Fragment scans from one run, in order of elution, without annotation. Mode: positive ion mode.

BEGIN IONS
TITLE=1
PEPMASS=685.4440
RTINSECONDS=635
142.936 64
158.966 80
200.951 65
216.916 96
218.917 70
226.951 94
279.233 52
291.222 71
483.273 53
547.279 50
547.361 83
547.469 999
548.360 77
548.472 468
549.425 60
549.456 103
549.498 62
617.548 50
683.456 71
683.491 82
683.561 123
685.434 995
END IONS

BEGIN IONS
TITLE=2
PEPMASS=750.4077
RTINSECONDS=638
158.965 108
216.921 56
226.950 105
270.974 43
693.362 56
709.193 41
709.378 999
710.382 599
711.235 61
711.379 602
712.377 225
750.407 46
END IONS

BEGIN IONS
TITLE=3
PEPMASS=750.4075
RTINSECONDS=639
158.959 78
226.950 106
709.380 999
710.388 506
711.244 51
711.274 54
711.380 590
712.385 237
END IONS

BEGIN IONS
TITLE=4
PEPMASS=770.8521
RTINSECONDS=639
158.963 168
226.950 999
294.934 84
362.923 160
430.918 134
END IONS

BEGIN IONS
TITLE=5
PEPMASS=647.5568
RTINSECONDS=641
200.949 42
207.026 41
226.954 134
264.272 107
280.265 42
295.208 117
309.932 39
375.235 58
389.307 74
390.308 45
441.297 49
644.560 52
645.272 45
645.344 51
645.442 73
645.547 749
647.559 999
END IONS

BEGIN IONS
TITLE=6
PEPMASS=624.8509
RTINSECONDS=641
125.991 44
158.960 120
200.954 116
216.920 175
226.950 187
285.930 50
311.297 52
321.308 52
340.357 53
352.879 42
391.972 41
393.964 56
477.996 99
540.004 169
541.002 50
558.011 52
621.844 50
621.907 74
622.027 999
622.530 47
623.036 190
END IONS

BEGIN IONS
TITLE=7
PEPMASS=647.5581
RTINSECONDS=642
158.960 83
226.933 56
226.956 75
264.248 102
267.150 66
282.271 132
295.217 99
310.253 49
525.462 53
645.429 107
645.544 702
647.561 999
END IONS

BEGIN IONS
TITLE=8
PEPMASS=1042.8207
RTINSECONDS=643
134.998 65
158.966 110
200.961 72
216.914 180
226.951 999
227.965 58
228.966 81
269.962 66
270.992 72
294.934 157
311.923 55
362.846 66
362.919 511
363.917 62
430.911 432
472.900 61
495.845 60
498.903 215
566.891 110
573.489 77
590.727 58
634.879 156
666.297 54
702.865 60
776.860 55
1038.644 54
1040.702 70
1040.769 277
END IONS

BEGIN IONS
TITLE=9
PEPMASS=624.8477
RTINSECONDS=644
158.962 145
200.952 140
216.921 171
218.917 86
226.946 342
238.222 48
340.333 43
353.944 42
393.964 84
413.979 59
415.977 73
455.982 65
475.990 83
477.970 90
539.939 60
540.002 172
558.026 75
621.874 82
621.914 113
622.027 999
623.031 207
END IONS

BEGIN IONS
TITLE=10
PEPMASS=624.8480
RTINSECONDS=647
158.964 138
200.946 56
216.920 170
218.916 74
226.948 249
264.264 44
340.362 51
411.974 63
455.985 65
475.973 46
477.990 73
540.007 127
621.865 43
621.950 183
622.026 999
623.036 216
END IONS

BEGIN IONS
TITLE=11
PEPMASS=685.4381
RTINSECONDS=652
97.099 68
135.003 61
158.956 98
204.979 55
216.915 83
226.953 137
268.187 46
283.993 51
301.210 73
317.122 78
407.286 57
430.895 49
470.255 48
532.240 51
548.477 51
619.430 55
619.466 81
619.538 150
620.580 53
683.447 53
685.440 999
END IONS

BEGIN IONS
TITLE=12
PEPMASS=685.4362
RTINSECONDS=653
158.954 45
218.918 45
226.949 87
243.937 46
285.935 46
315.166 49
386.941 44
403.291 44
417.276 47
431.310 61
547.469 47
619.510 195
620.518 49
682.561 50
682.591 60
683.496 79
683.546 85
683.588 120
685.434 999
END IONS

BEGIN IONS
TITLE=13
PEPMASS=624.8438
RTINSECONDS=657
158.961 157
200.955 52
216.922 132
226.951 185
289.940 48
340.352 46
455.979 44
477.973 113
478.965 40
540.002 97
558.021 75
622.031 999
622.539 43
623.032 215
END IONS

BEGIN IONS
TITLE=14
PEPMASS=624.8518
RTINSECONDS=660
158.963 133
200.952 76
216.922 132
218.916 99
226.947 206
253.138 103
290.924 42
309.942 48
311.291 74
329.959 48
393.982 52
415.968 44
455.973 40
477.993 78
540.009 245
541.009 45
557.984 67
621.928 112
622.026 999
622.608 44
622.975 55
623.035 150
END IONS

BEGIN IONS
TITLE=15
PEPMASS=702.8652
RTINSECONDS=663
158.962 273
226.951 999
335.176 42
362.925 106
430.909 47
700.598 54
END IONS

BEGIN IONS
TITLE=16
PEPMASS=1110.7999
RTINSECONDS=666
158.932 46
158.962 107
226.951 999
227.961 71
294.943 91
310.979 47
362.928 439
430.875 148
430.912 561
431.920 84
432.915 47
498.838 51
498.898 286
504.135 48
566.804 74
566.890 175
632.985 48
634.876 97
702.841 98
764.899 45
781.805 45
965.819 76
1040.679 50
1040.759 69
1041.742 55
END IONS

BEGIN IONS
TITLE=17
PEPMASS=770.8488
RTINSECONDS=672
158.964 159
226.950 999
294.939 77
362.923 189
430.915 105
701.555 42
END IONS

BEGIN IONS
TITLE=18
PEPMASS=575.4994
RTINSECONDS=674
135.003 41
168.067 42
200.954 73
226.952 81
263.187 45
319.260 131
437.198 89
575.498 999
END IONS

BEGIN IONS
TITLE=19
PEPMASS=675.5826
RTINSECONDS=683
99.092 46
135.002 120
158.971 64
180.069 42
200.907 40
200.946 385
202.989 55
226.949 186
266.970 84
270.981 143
293.154 42
293.209 200
295.197 53
295.224 166
332.239 47
333.238 39
336.924 121
359.288 40
362.926 43
406.967 39
417.328 138
444.067 41
515.799 38
652.805 39
655.618 39
673.439 86
673.576 705
675.586 999
END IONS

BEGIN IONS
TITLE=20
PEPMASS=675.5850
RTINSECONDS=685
134.996 100
158.958 47
200.949 376
201.939 34
202.987 71
226.947 158
265.957 36
268.967 49
270.970 111
293.211 66
295.225 193
295.973 35
307.210 44
336.877 36
336.916 85
404.917 84
417.327 45
418.336 52
419.247 35
419.332 70
445.362 35
658.611 38
672.557 36
672.622 36
673.472 67
673.573 625
675.585 999
END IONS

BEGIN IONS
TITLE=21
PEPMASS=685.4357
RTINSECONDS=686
158.957 99
166.907 35
188.978 35
218.910 36
226.950 102
232.893 33
243.943 36
352.897 38
415.006 52
683.547 77
685.437 999
END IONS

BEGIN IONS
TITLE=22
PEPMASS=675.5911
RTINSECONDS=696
132.986 48
135.002 225
158.964 155
176.070 78
200.950 838
201.957 80
202.946 50
226.951 251
265.947 57
269.107 53
269.970 76
270.971 167
293.193 94
295.220 115
305.162 73
336.859 56
336.921 118
338.951 78
404.908 51
470.974 51
605.413 48
673.429 62
673.487 69
673.578 468
675.592 999
END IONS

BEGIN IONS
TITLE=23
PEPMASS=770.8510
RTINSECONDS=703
158.963 202
226.901 55
226.949 999
227.958 45
294.940 110
362.923 157
430.915 76
END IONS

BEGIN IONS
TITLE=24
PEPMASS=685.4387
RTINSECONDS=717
158.967 57
226.953 306
319.226 48
321.208 56
465.222 54
553.329 51
683.576 49
683.637 54
685.436 999
END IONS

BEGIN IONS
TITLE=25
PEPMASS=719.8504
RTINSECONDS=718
135.004 79
158.964 306
175.035 62
176.065 108
226.950 999
228.949 94
243.938 261
244.921 88
244.957 57
245.909 58
270.970 68
312.957 82
312.991 54
351.228 73
362.864 56
362.932 87
379.908 110
545.376 54
556.047 56
717.549 118
717.628 212
END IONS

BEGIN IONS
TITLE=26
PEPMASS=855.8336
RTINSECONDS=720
107.963 44
158.959 87
174.953 76
200.947 45
226.949 999
240.954 40
242.931 63
243.940 155
244.986 43
292.311 41
294.938 70
308.948 53
362.910 82
378.911 51
379.918 114
430.919 68
447.902 75
852.704 45
853.730 40
END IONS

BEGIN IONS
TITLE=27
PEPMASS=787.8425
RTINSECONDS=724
158.962 318
175.950 70
176.063 84
184.076 99
200.954 160
207.941 59
226.951 999
227.950 87
227.971 68
228.953 53
242.943 94
243.916 75
243.944 284
244.979 108
270.974 87
294.944 57
311.931 87
322.991 65
362.903 54
362.949 65
379.924 152
380.949 68
404.918 57
430.922 75
472.918 56
END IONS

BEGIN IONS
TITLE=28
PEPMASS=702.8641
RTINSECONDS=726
158.963 279
226.950 999
227.954 50
294.935 66
362.927 101
430.910 44
END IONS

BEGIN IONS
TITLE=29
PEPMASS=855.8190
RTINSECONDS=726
107.975 47
158.965 272
200.952 41
226.950 999
228.952 56
242.934 71
243.941 201
268.936 49
294.928 98
310.919 72
311.928 49
312.006 66
336.918 73
362.923 173
378.912 98
379.906 127
430.910 109
446.890 127
447.886 66
448.944 55
454.972 46
668.882 45
853.514 42
END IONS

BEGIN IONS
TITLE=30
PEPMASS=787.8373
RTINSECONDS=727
107.965 49
135.002 72
135.116 49
158.963 267
176.057 63
200.954 56
216.916 103
226.890 88
226.948 999
242.935 69
243.946 285
244.972 62
294.935 77
310.874 60
310.908 57
310.931 47
312.042 44
322.963 42
352.884 43
362.893 57
362.933 153
378.887 58
378.914 52
379.914 108
430.917 175
447.895 120
464.915 47
END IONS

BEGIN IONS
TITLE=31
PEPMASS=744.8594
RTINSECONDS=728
134.998 61
158.955 76
200.952 999
201.955 53
216.906 48
226.949 483
227.953 74
243.936 56
268.940 77
270.974 146
294.941 111
336.925 623
337.927 70
362.931 142
404.908 159
405.830 50
472.908 61
540.884 61
582.819 44
676.623 65
742.578 75
END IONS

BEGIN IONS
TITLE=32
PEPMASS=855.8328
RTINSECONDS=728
121.102 52
158.946 95
158.962 98
174.949 101
200.927 51
200.952 177
216.920 162
218.918 72
226.951 999
242.937 61
243.945 306
294.926 131
310.311 55
310.894 52
310.921 63
311.926 56
336.925 74
344.201 54
362.912 156
379.877 84
379.919 131
380.958 51
430.918 85
446.883 61
447.894 121
448.928 54
486.330 51
625.869 54
END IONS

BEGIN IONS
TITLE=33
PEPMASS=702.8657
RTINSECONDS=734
158.963 247
184.075 50
226.950 999
362.925 111
430.917 47
END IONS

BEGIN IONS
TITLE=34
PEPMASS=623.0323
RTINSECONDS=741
168.006 61
274.939 63
280.895 80
287.948 61
289.944 146
290.927 66
311.940 87
331.950 145
351.953 163
353.951 78
371.968 61
373.968 65
391.973 66
393.925 87
393.967 330
395.964 88
413.975 202
415.967 128
455.981 298
457.984 100
475.989 329
477.984 406
539.929 135
540.002 992
541.010 207
558.016 377
559.021 81
623.032 999
END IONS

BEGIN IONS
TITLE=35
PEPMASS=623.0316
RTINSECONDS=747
125.989 53
287.947 53
289.947 91
290.926 45
309.950 42
311.947 47
329.956 60
331.951 129
351.965 71
353.955 47
354.944 41
373.972 51
391.976 41
393.967 232
413.979 123
415.973 101
416.963 42
455.985 174
457.988 58
475.997 161
477.989 326
478.989 63
540.006 976
541.007 109
558.017 332
559.023 55
623.035 999
END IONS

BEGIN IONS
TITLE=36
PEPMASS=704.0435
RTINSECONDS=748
184.070 466
185.076 47
644.015 999
645.001 119
END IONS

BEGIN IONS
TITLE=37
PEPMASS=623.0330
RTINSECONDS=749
269.935 37
289.941 55
290.922 71
329.958 42
331.956 91
351.963 58
371.969 35
393.972 154
395.962 42
413.976 124
415.977 145
455.987 186
457.984 61
475.990 155
476.989 49
477.989 331
540.007 873
541.008 90
558.018 270
559.031 38
623.030 999
END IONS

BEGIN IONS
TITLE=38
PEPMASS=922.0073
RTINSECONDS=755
140.069 67
216.905 47
299.128 50
301.056 47
301.142 264
302.134 84
567.772 56
582.066 48
731.964 53
763.303 49
790.000 64
860.872 53
922.016 999
END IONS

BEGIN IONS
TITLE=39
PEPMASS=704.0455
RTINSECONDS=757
184.070 343
550.752 41
602.034 65
643.910 77
644.008 999
644.985 130
END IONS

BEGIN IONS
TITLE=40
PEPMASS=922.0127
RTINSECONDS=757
301.140 326
302.147 57
303.142 68
384.918 52
789.962 60
922.026 999
END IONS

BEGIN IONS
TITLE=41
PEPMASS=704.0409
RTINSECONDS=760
184.078 121
226.033 50
384.838 47
553.035 53
583.024 46
601.965 70
602.033 81
643.920 116
644.003 999
645.010 124
646.028 59
END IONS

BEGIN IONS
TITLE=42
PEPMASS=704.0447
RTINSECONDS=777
344.982 49
643.916 175
644.009 999
645.021 178
685.970 56
END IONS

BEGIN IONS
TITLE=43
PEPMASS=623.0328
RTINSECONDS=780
269.933 62
289.944 49
290.925 44
291.938 42
329.957 64
331.951 124
351.959 101
353.952 52
354.941 39
391.973 40
393.972 211
395.966 40
413.977 149
415.972 123
455.985 193
457.981 64
475.993 213
477.989 375
540.006 955
541.013 102
558.018 340
559.023 41
623.034 999
END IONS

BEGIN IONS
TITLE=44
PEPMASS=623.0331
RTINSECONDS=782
269.939 40
287.948 52
289.945 60
290.924 57
291.936 45
329.953 37
331.951 131
349.963 39
351.959 109
353.956 55
393.969 224
413.974 105
415.973 134
455.988 182
457.984 54
475.992 222
477.988 380
478.988 54
540.006 931
541.002 126
558.017 312
623.032 999
END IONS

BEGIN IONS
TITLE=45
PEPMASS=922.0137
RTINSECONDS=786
301.146 276
302.147 50
303.148 47
790.000 47
922.014 999
END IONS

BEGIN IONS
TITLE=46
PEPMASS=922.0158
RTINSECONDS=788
301.110 75
301.145 99
302.144 101
677.982 47
922.019 999
END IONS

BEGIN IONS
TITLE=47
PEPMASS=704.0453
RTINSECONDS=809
428.845 55
602.005 232
643.901 140
644.011 999
645.023 190
646.030 54
647.051 49
END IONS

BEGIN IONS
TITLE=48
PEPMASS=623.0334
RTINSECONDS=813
274.931 53
287.947 48
289.942 73
290.926 53
329.954 42
331.952 126
351.954 79
353.954 52
373.962 44
393.970 249
395.966 52
413.973 180
415.973 124
455.985 214
457.979 62
475.993 222
477.989 371
478.983 51
540.006 994
541.009 123
558.015 314
559.015 46
623.032 999
END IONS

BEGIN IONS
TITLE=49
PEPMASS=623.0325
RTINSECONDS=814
125.990 37
269.937 43
287.946 52
289.944 71
290.927 39
331.954 105
333.951 44
351.960 111
373.966 40
393.970 235
413.977 130
415.971 144
455.984 135
457.980 53
475.991 203
476.995 38
477.989 337
478.990 53
540.006 918
541.008 108
558.020 310
623.031 999
END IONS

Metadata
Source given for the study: animalia
Acquired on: maXis
Preparation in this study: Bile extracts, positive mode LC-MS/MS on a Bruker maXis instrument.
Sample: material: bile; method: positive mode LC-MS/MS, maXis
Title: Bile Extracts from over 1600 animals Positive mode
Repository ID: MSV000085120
